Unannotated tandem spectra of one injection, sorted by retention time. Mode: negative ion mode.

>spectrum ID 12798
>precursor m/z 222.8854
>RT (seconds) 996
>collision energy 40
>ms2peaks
x 222.8856 RelativeIntensity 100
x 56.9956 RelativeIntensity 68
x 59.9851 RelativeIntensity 26
x 74.9679 RelativeIntensity 14
x 72.9697 RelativeIntensity 14
x 74.9904 RelativeIntensity 5
x 149.0097 RelativeIntensity 5
x 204.9142 RelativeIntensity 4
x 206.9964 RelativeIntensity 3
x 140.9648 RelativeIntensity 3
x 60.9933 RelativeIntensity 3
x 93.0016 RelativeIntensity 2

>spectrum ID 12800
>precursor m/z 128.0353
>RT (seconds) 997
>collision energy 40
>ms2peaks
x 128.0351 RelativeIntensity 100
x 96.5156 RelativeIntensity 42
x 57.3272 RelativeIntensity 38
x 57.7970 RelativeIntensity 37
x 54.4863 RelativeIntensity 37
x 63.9061 RelativeIntensity 33

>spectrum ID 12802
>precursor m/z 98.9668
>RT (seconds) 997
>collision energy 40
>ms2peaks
x 75.1289 RelativeIntensity 100
x 96.0471 RelativeIntensity 92

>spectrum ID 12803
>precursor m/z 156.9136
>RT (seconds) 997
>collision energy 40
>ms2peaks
x 78.9590 RelativeIntensity 100
x 74.9938 RelativeIntensity 2

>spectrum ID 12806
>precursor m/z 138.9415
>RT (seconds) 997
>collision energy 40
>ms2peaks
x 56.9955 RelativeIntensity 100
x 59.9850 RelativeIntensity 65
x 109.0248 RelativeIntensity 64

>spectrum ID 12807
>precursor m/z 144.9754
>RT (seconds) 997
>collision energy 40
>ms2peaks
x 55.1219 RelativeIntensity 100
x 94.4523 RelativeIntensity 95
x 63.4513 RelativeIntensity 92
x 110.3229 RelativeIntensity 91
x 75.8202 RelativeIntensity 89
x 50.7618 RelativeIntensity 88
x 56.8723 RelativeIntensity 86
x 76.3735 RelativeIntensity 86
x 66.1616 RelativeIntensity 83

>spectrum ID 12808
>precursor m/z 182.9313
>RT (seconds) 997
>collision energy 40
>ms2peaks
x 138.9415 RelativeIntensity 100
x 60.9930 RelativeIntensity 77
x 56.9955 RelativeIntensity 40
x 182.9312 RelativeIntensity 32
x 156.9524 RelativeIntensity 22
x 153.0065 RelativeIntensity 8
x 123.0090 RelativeIntensity 7
x 90.9235 RelativeIntensity 5
x 125.0536 RelativeIntensity 4

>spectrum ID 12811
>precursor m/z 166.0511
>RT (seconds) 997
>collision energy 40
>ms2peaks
x 166.0540 RelativeIntensity 100
x 79.9573 RelativeIntensity 53
x 136.0532 RelativeIntensity 6
x 150.0086 RelativeIntensity 5
x 80.9650 RelativeIntensity 4
x 87.0666 RelativeIntensity 1

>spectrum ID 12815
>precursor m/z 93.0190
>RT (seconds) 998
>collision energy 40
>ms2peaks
x 65.0396 RelativeIntensity 100
x 74.9908 RelativeIntensity 80
x 76.9876 RelativeIntensity 50
x 73.0115 RelativeIntensity 25

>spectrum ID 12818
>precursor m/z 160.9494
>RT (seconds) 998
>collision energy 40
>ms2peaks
x 60.9930 RelativeIntensity 100
x 72.9697 RelativeIntensity 53
x 116.9595 RelativeIntensity 14

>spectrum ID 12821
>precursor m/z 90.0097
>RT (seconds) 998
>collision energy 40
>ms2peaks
x 90.0097 RelativeIntensity 100

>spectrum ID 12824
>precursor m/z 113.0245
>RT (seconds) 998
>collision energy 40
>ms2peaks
x 68.9958 RelativeIntensity 100
x 92.5544 RelativeIntensity 19
x 83.3246 RelativeIntensity 16

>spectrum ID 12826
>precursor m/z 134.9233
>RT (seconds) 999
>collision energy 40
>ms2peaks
x 93.0347 RelativeIntensity 100
x 107.0500 RelativeIntensity 99

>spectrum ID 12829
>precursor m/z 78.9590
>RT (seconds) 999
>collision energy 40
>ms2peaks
x 78.9590 RelativeIntensity 100
x 78.9187 RelativeIntensity 2

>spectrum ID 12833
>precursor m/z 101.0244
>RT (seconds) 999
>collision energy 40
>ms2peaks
x 56.9956 RelativeIntensity 100
x 60.9930 RelativeIntensity 66
x 89.2612 RelativeIntensity 33
x 65.4589 RelativeIntensity 28

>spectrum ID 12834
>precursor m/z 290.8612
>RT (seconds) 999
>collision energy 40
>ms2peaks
x 76.9797 RelativeIntensity 100
x 290.8616 RelativeIntensity 44
x 78.9589 RelativeIntensity 11
x 272.8520 RelativeIntensity 3
x 62.9641 RelativeIntensity 2
x 272.8817 RelativeIntensity 2

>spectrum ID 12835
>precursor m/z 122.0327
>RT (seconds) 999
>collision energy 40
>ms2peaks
x 94.0300 RelativeIntensity 100
x 104.1331 RelativeIntensity 64
x 103.8845 RelativeIntensity 57
x 58.9502 RelativeIntensity 52

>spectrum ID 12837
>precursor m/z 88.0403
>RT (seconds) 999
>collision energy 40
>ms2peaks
x 88.0405 RelativeIntensity 100
x 80.9632 RelativeIntensity 74
x 78.9590 RelativeIntensity 63

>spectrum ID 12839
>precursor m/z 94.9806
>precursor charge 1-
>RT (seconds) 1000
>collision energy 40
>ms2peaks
x 77.9696 RelativeIntensity 100
x 73.3817 RelativeIntensity 6
x 81.9342 RelativeIntensity 6
x 83.9061 RelativeIntensity 6
x 58.6486 RelativeIntensity 5

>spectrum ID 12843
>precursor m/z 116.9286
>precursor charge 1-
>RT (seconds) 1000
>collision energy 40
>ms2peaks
x 100.9259 RelativeIntensity 100
x 61.9881 RelativeIntensity 16
x 72.8931 RelativeIntensity 12
x 112.9918 RelativeIntensity 11

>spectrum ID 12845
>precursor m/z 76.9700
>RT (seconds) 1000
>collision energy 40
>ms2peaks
x 76.9700 RelativeIntensity 100
x 61.9640 RelativeIntensity 2
x 59.9671 RelativeIntensity 2
x 59.9852 RelativeIntensity 2

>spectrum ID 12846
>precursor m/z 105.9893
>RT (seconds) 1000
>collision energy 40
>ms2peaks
x 59.9963 RelativeIntensity 100
x 52.1588 RelativeIntensity 28
x 58.3961 RelativeIntensity 27
x 89.9875 RelativeIntensity 27
x 65.1064 RelativeIntensity 26
x 65.5728 RelativeIntensity 26
x 63.9144 RelativeIntensity 25

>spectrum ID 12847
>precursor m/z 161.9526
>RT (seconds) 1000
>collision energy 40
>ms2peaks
x 61.9882 RelativeIntensity 100
x 72.9697 RelativeIntensity 56
x 60.9930 RelativeIntensity 55
x 61.9963 RelativeIntensity 37
x 115.9207 RelativeIntensity 18
x 71.0915 RelativeIntensity 8
x 126.0821 RelativeIntensity 7

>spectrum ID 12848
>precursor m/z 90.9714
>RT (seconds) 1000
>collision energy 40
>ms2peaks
x 74.9907 RelativeIntensity 100
x 59.9671 RelativeIntensity 7

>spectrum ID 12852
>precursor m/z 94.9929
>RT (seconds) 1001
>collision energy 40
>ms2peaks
x 76.9700 RelativeIntensity 100
x 78.9590 RelativeIntensity 10
x 94.9930 RelativeIntensity 9

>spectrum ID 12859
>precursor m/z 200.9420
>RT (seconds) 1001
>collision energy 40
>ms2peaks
x 156.9460 RelativeIntensity 100
x 60.9929 RelativeIntensity 68
x 138.9417 RelativeIntensity 47
x 78.9591 RelativeIntensity 19
x 156.9135 RelativeIntensity 12
x 56.9956 RelativeIntensity 12
x 182.9302 RelativeIntensity 11

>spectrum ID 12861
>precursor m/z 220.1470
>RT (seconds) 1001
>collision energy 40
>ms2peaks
x 220.1469 RelativeIntensity 100
x 205.1235 RelativeIntensity 29
x 56.9956 RelativeIntensity 20
x 72.9697 RelativeIntensity 8
x 59.9851 RelativeIntensity 7
x 148.0529 RelativeIntensity 6
x 55.0443 RelativeIntensity 1
x 55.0388 RelativeIntensity 1
x 130.9392 RelativeIntensity 1
x 55.0470 RelativeIntensity 1

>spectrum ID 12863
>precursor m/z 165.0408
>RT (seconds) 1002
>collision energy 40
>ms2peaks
x 149.0095 RelativeIntensity 100
x 165.0409 RelativeIntensity 25
x 121.0294 RelativeIntensity 23
x 74.9906 RelativeIntensity 8
x 61.9882 RelativeIntensity 8
x 91.0217 RelativeIntensity 3
x 150.0331 RelativeIntensity 3
x 136.0535 RelativeIntensity 2

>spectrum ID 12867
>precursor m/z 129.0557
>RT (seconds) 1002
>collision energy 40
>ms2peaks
x 74.8320 RelativeIntensity 100

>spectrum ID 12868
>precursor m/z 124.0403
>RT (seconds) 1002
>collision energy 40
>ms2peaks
x 78.9591 RelativeIntensity 100
x 124.0400 RelativeIntensity 89
x 69.2940 RelativeIntensity 71
x 72.5268 RelativeIntensity 61
x 54.5061 RelativeIntensity 54
x 84.4955 RelativeIntensity 52

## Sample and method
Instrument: Thermo Q Exactive HF-X Orbitrap
This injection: run type: pooled QC; method: negative ion data-dependent MS/MS; chromatography: HILIC; SeQuant ZIC- pHILIC (150 x 2.1mm,5um); material: Blood (serum)
Project: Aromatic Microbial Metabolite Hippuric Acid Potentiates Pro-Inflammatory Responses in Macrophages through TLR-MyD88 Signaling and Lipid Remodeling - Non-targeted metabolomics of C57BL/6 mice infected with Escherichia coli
